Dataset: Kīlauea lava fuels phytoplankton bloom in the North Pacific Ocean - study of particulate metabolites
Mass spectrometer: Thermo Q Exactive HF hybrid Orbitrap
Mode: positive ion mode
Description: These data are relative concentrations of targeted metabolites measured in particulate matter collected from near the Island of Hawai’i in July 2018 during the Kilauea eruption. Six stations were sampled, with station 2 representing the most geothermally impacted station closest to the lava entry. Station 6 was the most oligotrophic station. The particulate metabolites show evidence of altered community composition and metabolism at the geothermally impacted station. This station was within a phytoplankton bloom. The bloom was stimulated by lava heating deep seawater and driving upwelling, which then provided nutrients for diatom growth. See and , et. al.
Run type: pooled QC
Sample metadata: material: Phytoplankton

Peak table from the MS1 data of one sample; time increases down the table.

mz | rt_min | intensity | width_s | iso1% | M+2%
140.534 | 0.60 | 9.9e5 | 3 | - | -
235.494 | 0.60 | 8.9e5 | 3 | - | -
198.005 | 0.60 | 8.4e5 | 3 | - | -
299.474 | 0.60 | 8.3e5 | 3 | - | -
154.013 | 0.61 | 7.9e7 | 3 | 28 | -
163.019 | 0.61 | 6.8e7 | 3 | 26 | -
174.527 | 0.61 | 4.4e7 | 3 | 33 | -
162.002 | 0.61 | 3.9e7 | 3 | 16 | -
151.511 | 0.61 | 2.7e7 | 3 | 27 | -
171.008 | 0.61 | 2.5e7 | 3 | 16 | -
155.012 | 0.61 | 2.5e7 | 3 | 14 | -
142.506 | 0.61 | 2.4e7 | 3 | - | -
150.494 | 0.61 | 2.2e7 | 3 | 13 | -
164.017 | 0.61 | 1.8e7 | 3 | 15 | -
94.546 | 0.61 | 1.8e7 | 3 | - | -
182.516 | 0.61 | 1.7e7 | 3 | 15 | -
159.500 | 0.61 | 1.7e7 | 3 | 12 | -
90.526 | 0.61 | 1.6e7 | 3 | - | -
175.525 | 0.61 | 1.6e7 | 3 | 15 | -
236.985 | 0.61 | 1.2e7 | 3 | 47 | -
183.532 | 0.61 | 9.6e6 | 3 | - | -
143.005 | 0.61 | 9.2e6 | 4 | - | -
244.973 | 0.61 | 9.0e6 | 3 | 30 | -
94.547 | 0.61 | 8.9e6 | 3 | - | -
138.986 | 0.61 | 8.2e6 | 3 | - | -
147.992 | 0.61 | 8.0e6 | 3 | - | -
152.509 | 0.61 | 7.9e6 | 3 | 13 | -
140.003 | 0.61 | 7.6e6 | 3 | - | -
143.504 | 0.61 | 6.9e6 | 3 | - | -
160.516 | 0.61 | 6.9e6 | 3 | - | -
165.067 | 0.61 | 6.8e6 | 4 | - | -
141.489 | 0.61 | 6.7e6 | 3 | - | -
233.465 | 0.61 | 6.2e6 | 3 | 28 | -
237.983 | 0.61 | 6.1e6 | 3 | 29 | -
304.942 | 0.61 | 6.1e6 | 3 | 45 | -
133.500 | 0.61 | 5.9e6 | 3 | - | -
111.039 | 0.61 | 5.8e6 | 3 | - | -
130.998 | 0.61 | 5.8e6 | 3 | - | -
169.991 | 0.61 | 5.0e6 | 3 | - | -
225.477 | 0.61 | 4.8e6 | 3 | 45 | -
325.455 | 0.61 | 4.2e6 | 3 | 47 | -
305.958 | 0.61 | 4.1e6 | 3 | - | -
173.023 | 0.61 | 4.1e6 | 3 | - | -
168.505 | 0.61 | 3.9e6 | 3 | - | -
158.483 | 0.61 | 3.9e6 | 3 | - | -
306.957 | 0.61 | 3.9e6 | 3 | - | -
222.987 | 0.61 | 3.8e6 | 3 | - | -
317.466 | 0.61 | 3.7e6 | 3 | - | -
151.493 | 0.61 | 3.7e6 | 3 | - | -
296.953 | 0.61 | 3.7e6 | 3 | 56 | -
318.465 | 0.61 | 3.6e6 | 3 | - | -
102.536 | 0.61 | 3.6e6 | 3 | - | -
224.460 | 0.61 | 3.4e6 | 3 | 41 | -
160.498 | 0.61 | 3.4e6 | 3 | - | -
332.604 | 0.61 | 3.3e6 | 2 | 63 | -
234.482 | 0.61 | 3.3e6 | 3 | 48 | -
230.976 | 0.61 | 3.2e6 | 3 | 40 | -
245.972 | 0.61 | 3.2e6 | 3 | - | -
312.930 | 0.61 | 3.2e6 | 3 | - | -
305.941 | 0.61 | 3.1e6 | 3 | - | -
195.040 | 0.61 | 3.0e6 | 3 | 39 | -
242.484 | 0.61 | 2.9e6 | 3 | 39 | -
306.459 | 0.61 | 2.9e6 | 3 | - | -
91.543 | 0.61 | 2.8e6 | 3 | - | -
177.016 | 0.61 | 2.8e6 | 3 | - | -
136.484 | 0.61 | 2.8e6 | 3 | - | -
297.952 | 0.61 | 2.8e6 | 3 | - | -
234.495 | 0.61 | 2.7e6 | 3 | - | -
314.946 | 0.61 | 2.7e6 | 3 | - | -
317.967 | 0.61 | 2.6e6 | 3 | - | -
149.008 | 0.61 | 2.6e6 | 3 | - | -
246.988 | 0.61 | 2.5e6 | 3 | - | -
322.934 | 0.61 | 2.4e6 | 3 | - | -
226.475 | 0.61 | 2.4e6 | 3 | - | -
250.473 | 0.61 | 2.4e6 | 3 | - | -
129.981 | 0.61 | 2.3e6 | 3 | - | -
291.960 | 0.61 | 2.3e6 | 3 | - | -
326.454 | 0.61 | 2.3e6 | 3 | 56 | -
446.392 | 0.61 | 2.2e6 | 3 | - | -
223.986 | 0.61 | 2.2e6 | 2 | - | -
140.503 | 0.61 | 2.2e6 | 3 | - | -
216.471 | 0.61 | 2.1e6 | 3 | - | -
127.478 | 0.61 | 2.1e6 | 3 | - | -
197.006 | 0.61 | 2.1e6 | 3 | - | -
290.944 | 0.61 | 2.1e6 | 3 | - | -
223.488 | 0.61 | 2.1e6 | 3 | - | -
161.515 | 0.61 | 2.1e6 | 3 | - | -
272.969 | 0.61 | 2.0e6 | 3 | - | -
146.975 | 0.61 | 2.0e6 | 3 | - | -
165.016 | 0.61 | 2.0e6 | 3 | - | -
285.445 | 0.61 | 2.0e6 | 3 | - | -
303.469 | 0.61 | 1.9e6 | 3 | - | -
302.439 | 0.61 | 1.9e6 | 3 | - | -
156.011 | 0.61 | 1.9e6 | 3 | - | -
293.434 | 0.61 | 1.9e6 | 3 | - | -
190.504 | 0.61 | 1.9e6 | 3 | - | -
165.508 | 0.61 | 1.9e6 | 3 | - | -
377.435 | 0.61 | 1.8e6 | 2 | - | -
332.272 | 0.61 | 1.8e6 | 3 | - | -
131.996 | 0.61 | 1.8e6 | 3 | - | -
185.498 | 0.61 | 1.8e6 | 3 | - | -
331.938 | 0.61 | 1.8e6 | 3 | - | -
211.479 | 0.61 | 1.8e6 | 3 | - | -
302.452 | 0.61 | 1.7e6 | 2 | - | -
155.980 | 0.61 | 1.7e6 | 3 | - | -
292.959 | 0.61 | 1.7e6 | 3 | - | -
366.926 | 0.61 | 1.7e6 | 3 | - | -
365.926 | 0.61 | 1.6e6 | 3 | - | -
176.524 | 0.61 | 1.6e6 | 3 | - | -
447.913 | 0.61 | 1.6e6 | 3 | - | -
313.929 | 0.61 | 1.6e6 | 2 | - | -
139.487 | 0.61 | 1.6e6 | 3 | - | -
181.979 | 0.61 | 1.5e6 | 3 | - | -
102.528 | 0.61 | 1.5e6 | 3 | - | -
356.922 | 0.61 | 1.5e6 | 3 | - | -
131.498 | 0.61 | 1.5e6 | 3 | - | -
234.996 | 0.61 | 1.5e6 | 3 | - | -
364.910 | 0.61 | 1.5e6 | 2 | - | -
221.957 | 0.61 | 1.5e6 | 3 | - | -
307.431 | 0.61 | 1.5e6 | 2 | - | -
438.403 | 0.61 | 1.5e6 | 3 | - | -
225.458 | 0.61 | 1.5e6 | 2 | - | -
134.001 | 0.61 | 1.4e6 | 3 | - | -
242.977 | 0.61 | 1.4e6 | 3 | - | -
104.031 | 0.61 | 1.4e6 | 4 | - | -
431.935 | 0.61 | 1.3e6 | 3 | - | -
238.982 | 0.61 | 1.3e6 | 3 | - | -
185.005 | 0.61 | 1.3e6 | 3 | - | -
408.919 | 0.61 | 1.3e6 | 3 | - | -
148.990 | 0.61 | 1.3e6 | 3 | - | -
91.028 | 0.61 | 1.3e6 | 4 | - | -
239.981 | 0.61 | 1.3e6 | 2 | - | -
366.427 | 0.61 | 1.2e6 | 2 | - | -
149.478 | 0.61 | 1.2e6 | 2 | - | -
178.015 | 0.61 | 1.2e6 | 3 | - | -
372.583 | 0.61 | 1.1e6 | 2 | - | -
304.468 | 0.61 | 1.0e6 | 3 | - | -
295.462 | 0.61 | 9.5e5 | 3 | - | -
433.933 | 0.61 | 9.5e5 | 3 | - | -
193.487 | 0.61 | 9.5e5 | 2 | - | -
217.470 | 0.61 | 9.4e5 | 3 | - | -
425.896 | 0.61 | 9.4e5 | 2 | - | -
197.507 | 0.61 | 9.4e5 | 3 | - | -
327.976 | 0.61 | 9.1e5 | 3 | - | -
260.988 | 0.61 | 8.6e5 | 2 | - | -
181.011 | 0.61 | 8.5e5 | 2 | - | -
114.559 | 0.61 | 8.2e5 | 4 | - | -
105.492 | 0.61 | 7.9e5 | 3 | - | -
294.450 | 0.61 | 7.4e5 | 3 | - | -
202.997 | 0.62 | 5.4e7 | 3 | 11 | 15
244.024 | 0.62 | 1.9e7 | 3 | 12 | 18
221.008 | 0.62 | 1.7e7 | 3 | 13 | 17
172.024 | 0.62 | 1.3e7 | 3 | 25 | -
218.975 | 0.62 | 1.1e7 | 3 | - | -
245.990 | 0.62 | 5.7e6 | 3 | - | -
179.981 | 0.62 | 5.1e6 | 3 | - | -
313.947 | 0.62 | 4.8e6 | 3 | 50 | -
172.006 | 0.62 | 4.4e6 | 3 | - | -
180.013 | 0.62 | 4.4e6 | 3 | - | -
197.992 | 0.62 | 3.9e6 | 3 | - | -
184.531 | 0.62 | 3.4e6 | 3 | - | -
246.490 | 0.62 | 3.3e6 | 2 | - | -
195.959 | 0.62 | 3.2e6 | 3 | - | -
253.979 | 0.62 | 3.0e6 | 3 | - | -
386.423 | 0.62 | 3.0e6 | 2 | - | -
311.458 | 0.62 | 2.9e6 | 3 | 60 | -
191.521 | 0.62 | 2.8e6 | 3 | - | -
385.423 | 0.62 | 2.7e6 | 3 | 77 | -
374.914 | 0.62 | 2.7e6 | 3 | - | -
257.498 | 0.62 | 2.5e6 | 3 | - | -
238.965 | 0.62 | 2.3e6 | 2 | - | -
183.514 | 0.62 | 2.3e6 | 3 | - | -
252.962 | 0.62 | 2.2e6 | 3 | - | -
378.434 | 0.62 | 2.2e6 | 3 | - | -
139.985 | 0.62 | 2.2e6 | 3 | - | -
111.533 | 0.62 | 2.2e6 | 3 | - | -
373.915 | 0.62 | 2.1e6 | 2 | - | -
234.464 | 0.62 | 2.0e6 | 3 | - | -
178.996 | 0.62 | 2.0e6 | 3 | - | -
156.997 | 0.62 | 1.9e6 | 3 | - | -
333.444 | 0.62 | 1.9e6 | 2 | - | -
377.935 | 0.62 | 1.8e6 | 2 | - | -
242.471 | 0.62 | 1.8e6 | 3 | - | -
167.488 | 0.62 | 1.8e6 | 2 | - | -
320.919 | 0.62 | 1.6e6 | 2 | - | -
367.400 | 0.62 | 1.6e6 | 2 | - | -
213.969 | 0.62 | 1.6e6 | 3 | - | -
382.903 | 0.62 | 1.6e6 | 3 | - | -
321.936 | 0.62 | 1.6e6 | 3 | - | -
243.500 | 0.62 | 1.5e6 | 2 | - | -
257.999 | 0.62 | 1.5e6 | 3 | - | -
265.487 | 0.62 | 1.5e6 | 3 | - | -
312.456 | 0.62 | 1.4e6 | 2 | - | -
424.897 | 0.62 | 1.4e6 | 3 | - | -
231.992 | 0.62 | 1.4e6 | 3 | - | -
241.454 | 0.62 | 1.3e6 | 2 | - | -
219.468 | 0.62 | 1.3e6 | 3 | - | -
258.497 | 0.62 | 1.2e6 | 3 | - | -
484.875 | 0.62 | 1.2e6 | 2 | - | -
235.480 | 0.62 | 1.2e6 | 3 | - | -
301.422 | 0.62 | 1.2e6 | 2 | - | -
177.948 | 0.62 | 1.1e6 | 4 | - | -
173.497 | 0.62 | 1.1e6 | 3 | - | -
314.977 | 0.62 | 1.1e6 | 2 | - | -
196.039 | 0.62 | 9.8e5 | 3 | - | -
144.004 | 0.62 | 9.5e5 | 5 | - | -
276.440 | 0.62 | 8.9e5 | 2 | - | -
135.467 | 0.62 | 8.5e5 | 2 | - | -
368.940 | 0.63 | 8.6e6 | 2 | - | -
260.001 | 0.63 | 4.7e6 | 3 | - | -
384.917 | 0.63 | 4.0e6 | 2 | - | -
370.936 | 0.63 | 3.1e6 | 2 | - | -
340.945 | 0.63 | 2.4e6 | 3 | - | -
294.963 | 0.63 | 9.8e5 | 4 | - | -
229.958 | 0.64 | 1.6e7 | 2 | - | -
316.978 | 0.64 | 9.4e6 | 4 | 28 | 28
251.940 | 0.64 | 3.6e6 | 2 | - | -
228.924 | 0.64 | 3.4e6 | 2 | - | -
332.955 | 0.64 | 3.2e6 | 4 | - | -
293.961 | 0.64 | 2.6e6 | 4 | - | -
309.939 | 0.64 | 1.7e6 | 4 | - | -
141.006 | 0.65 | 2.0e7 | 3 | - | -
159.017 | 0.65 | 1.7e7 | 2 | 10 | 47
184.031 | 0.65 | 7.4e6 | 4 | - | -
117.991 | 0.65 | 5.4e6 | 1 | - | -
136.001 | 0.65 | 3.2e6 | 2 | - | -
119.988 | 0.65 | 2.3e6 | 2 | - | -
137.998 | 0.65 | 1.4e6 | 2 | - | -
183.034 | 0.65 | 1.4e6 | 2 | - | -
256.821 | 0.69 | 3.2e7 | 3 | - | -
254.824 | 0.69 | 2.4e7 | 3 | - | -
314.779 | 0.69 | 1.8e7 | 3 | - | -
258.818 | 0.69 | 1.5e7 | 3 | - | -
372.738 | 0.69 | 1.5e7 | 2 | - | -
316.776 | 0.69 | 1.2e7 | 3 | - | -
374.735 | 0.69 | 1.2e7 | 3 | - | -
312.782 | 0.69 | 1.2e7 | 3 | - | -
430.696 | 0.69 | 1.2e7 | 2 | - | -
432.694 | 0.69 | 1.1e7 | 2 | - | -
141.006 | 0.69 | 7.8e6 | 2 | 12 | 46
292.785 | 0.69 | 7.7e6 | 2 | 12 | 71
490.652 | 0.69 | 7.7e6 | 2 | - | -
370.741 | 0.69 | 7.3e6 | 3 | - | -
350.743 | 0.69 | 6.7e6 | 2 | 11 | 85
488.655 | 0.69 | 6.6e6 | 2 | - | -
434.691 | 0.69 | 5.7e6 | 2 | - | -
376.732 | 0.69 | 5.1e6 | 2 | - | -
428.699 | 0.69 | 5.1e6 | 2 | - | -
200.859 | 0.69 | 5.0e6 | 3 | - | -
548.610 | 0.69 | 4.7e6 | 2 | - | -
110.009 | 0.69 | 4.4e6 | 14 | - | -
492.649 | 0.69 | 4.4e6 | 2 | - | -
234.826 | 0.69 | 4.2e6 | 2 | 13 | 57
290.788 | 0.69 | 4.2e6 | 2 | - | -
606.569 | 0.69 | 4.1e6 | 2 | - | -
318.773 | 0.69 | 4.1e6 | 2 | - | -
546.613 | 0.69 | 4.0e6 | 2 | - | -
410.699 | 0.69 | 3.9e6 | 2 | - | -
408.702 | 0.69 | 3.7e6 | 2 | - | -
550.607 | 0.69 | 3.6e6 | 2 | - | -
348.746 | 0.69 | 3.5e6 | 2 | - | -
260.815 | 0.69 | 3.3e6 | 3 | - | -
608.565 | 0.69 | 3.2e6 | 2 | - | -
272.795 | 0.69 | 3.2e6 | 3 | - | -
526.616 | 0.69 | 3.2e6 | 2 | - | -
468.658 | 0.69 | 3.1e6 | 2 | - | -
232.829 | 0.69 | 2.9e6 | 2 | - | -
354.737 | 0.69 | 2.8e6 | 2 | - | -
604.572 | 0.69 | 2.8e6 | 2 | - | -
270.797 | 0.69 | 2.6e6 | 3 | - | -
466.661 | 0.69 | 2.5e6 | 2 | - | -
388.712 | 0.69 | 2.4e6 | 3 | - | -
486.658 | 0.69 | 2.4e6 | 2 | - | -
524.619 | 0.69 | 2.4e6 | 2 | - | -
275.853 | 0.69 | 2.3e6 | 2 | - | -
528.613 | 0.69 | 2.3e6 | 2 | - | -
330.754 | 0.69 | 2.3e6 | 3 | - | -
412.696 | 0.69 | 2.2e6 | 2 | - | -
664.529 | 0.69 | 2.2e6 | 3 | - | -
666.525 | 0.69 | 2.1e6 | 3 | - | -
296.779 | 0.69 | 2.1e6 | 2 | - | -
176.868 | 0.69 | 2.1e6 | 3 | - | -
130.017 | 0.69 | 2.0e6 | 18 | - | -
446.671 | 0.69 | 2.0e6 | 2 | - | -
470.655 | 0.69 | 2.0e6 | 2 | - | -
782.442 | 0.69 | 1.9e6 | 2 | - | -
274.792 | 0.69 | 1.9e6 | 3 | - | -
436.687 | 0.69 | 1.9e6 | 2 | - | -
390.709 | 0.69 | 1.8e6 | 3 | - | -
702.489 | 0.69 | 1.8e6 | 3 | - | -
584.575 | 0.69 | 1.8e6 | 3 | - | -
217.894 | 0.69 | 1.8e6 | 3 | - | -
448.668 | 0.69 | 1.8e6 | 2 | - | -
332.751 | 0.69 | 1.8e6 | 2 | - | -
215.897 | 0.69 | 1.8e6 | 3 | - | -
506.626 | 0.69 | 1.7e6 | 2 | - | -
366.720 | 0.69 | 1.7e6 | 2 | - | -
174.871 | 0.69 | 1.7e6 | 3 | - | -
494.646 | 0.69 | 1.7e6 | 3 | - | -
784.439 | 0.69 | 1.6e6 | 2 | - | -
368.717 | 0.69 | 1.6e6 | 2 | - | -
552.603 | 0.69 | 1.6e6 | 3 | - | -
504.629 | 0.69 | 1.5e6 | 3 | - | -
426.675 | 0.69 | 1.5e6 | 3 | - | -
610.561 | 0.69 | 1.5e6 | 3 | - | -
406.705 | 0.69 | 1.5e6 | 3 | - | -
530.610 | 0.69 | 1.5e6 | 3 | - | -
780.446 | 0.69 | 1.5e6 | 3 | - | -
484.634 | 0.69 | 1.5e6 | 3 | - | -
386.715 | 0.69 | 1.5e6 | 3 | - | -
308.762 | 0.69 | 1.5e6 | 3 | - | -
564.584 | 0.69 | 1.5e6 | 3 | - | -
424.678 | 0.69 | 1.4e6 | 3 | - | -
157.938 | 0.69 | 1.4e6 | 2 | - | -
586.571 | 0.69 | 1.4e6 | 3 | - | -
175.949 | 0.69 | 1.4e6 | 2 | - | -
544.616 | 0.69 | 1.4e6 | 3 | - | -
273.856 | 0.69 | 1.4e6 | 3 | - | -
542.592 | 0.69 | 1.4e6 | 3 | - | -
700.493 | 0.69 | 1.4e6 | 3 | - | -
328.757 | 0.69 | 1.4e6 | 3 | - | -
668.521 | 0.69 | 1.3e6 | 3 | - | -
310.759 | 0.69 | 1.3e6 | 3 | - | -
250.804 | 0.69 | 1.3e6 | 2 | - | -
662.533 | 0.69 | 1.3e6 | 3 | - | -
200.962 | 0.69 | 1.3e6 | 3 | - | -
582.577 | 0.69 | 1.2e6 | 2 | - | -
644.530 | 0.69 | 1.2e6 | 3 | - | -
642.533 | 0.69 | 1.2e6 | 2 | - | -
248.807 | 0.69 | 1.2e6 | 3 | - | -
482.637 | 0.69 | 1.2e6 | 3 | - | -
704.485 | 0.69 | 1.2e6 | 2 | - | -
212.839 | 0.69 | 1.2e6 | 3 | - | -
391.718 | 0.69 | 1.1e6 | 2 | - | -
306.765 | 0.69 | 1.1e6 | 3 | - | -
544.589 | 0.69 | 1.1e6 | 2 | - | -
378.729 | 0.69 | 1.1e6 | 4 | - | -
159.936 | 0.69 | 1.1e6 | 3 | - | -
194.878 | 0.69 | 1.1e6 | 3 | - | -
192.881 | 0.69 | 1.1e6 | 6 | - | -
277.850 | 0.69 | 1.1e6 | 3 | - | -
177.946 | 0.69 | 1.0e6 | 3 | - | -
472.652 | 0.69 | 1.0e6 | 4 | - | -
252.837 | 0.69 | 9.8e5 | 7 | - | -
486.631 | 0.69 | 9.5e5 | 2 | - | -
190.848 | 0.69 | 9.5e5 | 8 | - | -
540.595 | 0.69 | 9.5e5 | 2 | - | -
178.865 | 0.69 | 8.9e5 | 4 | - | -
624.538 | 0.69 | 8.7e5 | 2 | - | -
600.551 | 0.69 | 8.6e5 | 2 | - | -
356.734 | 0.69 | 8.5e5 | 6 | - | -
464.663 | 0.69 | 8.5e5 | 3 | - | -
778.450 | 0.69 | 8.2e5 | 4 | - | -
192.845 | 0.69 | 8.0e5 | 8 | - | -
219.891 | 0.69 | 7.9e5 | 7 | - | -
364.723 | 0.69 | 7.9e5 | 4 | - | -
522.622 | 0.69 | 7.8e5 | 2 | - | -
231.875 | 0.69 | 7.7e5 | 8 | - | -
640.536 | 0.69 | 7.7e5 | 2 | - | -
588.567 | 0.69 | 7.6e5 | 2 | - | -
99.980 | 0.69 | 7.6e5 | 8 | - | -
151.035 | 0.70 | 3.3e7 | 14 | - | -
198.862 | 0.70 | 1.4e7 | 3 | - | -
196.865 | 0.70 | 1.4e7 | 3 | - | -
138.906 | 0.70 | 1.3e7 | 3 | - | -
382.767 | 0.70 | 1.0e7 | 3 | - | -
140.903 | 0.70 | 8.7e6 | 3 | - | -
440.725 | 0.70 | 7.0e6 | 3 | - | -
96.922 | 0.70 | 6.5e6 | 3 | - | -
442.723 | 0.70 | 5.9e6 | 3 | - | -
498.684 | 0.70 | 4.4e6 | 3 | - | -
500.681 | 0.70 | 4.2e6 | 3 | - | -
360.772 | 0.70 | 4.1e6 | 4 | 14 | 74
302.814 | 0.70 | 4.1e6 | 4 | 11 | 62
438.728 | 0.70 | 3.8e6 | 3 | - | -
558.639 | 0.70 | 3.4e6 | 3 | - | -
300.816 | 0.70 | 3.2e6 | 4 | 12 | -
556.642 | 0.70 | 3.0e6 | 3 | - | -
418.731 | 0.70 | 2.7e6 | 3 | - | -
616.598 | 0.70 | 2.6e6 | 2 | - | -
358.775 | 0.70 | 2.5e6 | 3 | - | -
420.728 | 0.70 | 2.4e6 | 3 | - | -
476.690 | 0.70 | 2.4e6 | 3 | - | -
444.719 | 0.70 | 2.3e6 | 3 | - | -
478.687 | 0.70 | 2.3e6 | 4 | - | -
502.677 | 0.70 | 2.1e6 | 3 | - | -
98.919 | 0.70 | 2.1e6 | 3 | - | -
386.761 | 0.70 | 2.0e6 | 3 | - | -
192.062 | 0.70 | 1.9e6 | 11 | - | -
560.636 | 0.70 | 1.9e6 | 3 | - | -
536.645 | 0.70 | 1.8e6 | 3 | - | -
496.687 | 0.70 | 1.8e6 | 3 | - | -
534.648 | 0.70 | 1.7e6 | 3 | - | -
618.593 | 0.70 | 1.7e6 | 3 | - | -
614.601 | 0.70 | 1.7e6 | 3 | - | -
184.899 | 0.70 | 1.5e6 | 5 | - | -
416.734 | 0.70 | 1.5e6 | 4 | - | -
538.642 | 0.70 | 1.5e6 | 3 | - | -
142.901 | 0.70 | 1.5e6 | 3 | - | -
124.897 | 0.70 | 1.5e6 | 3 | - | -
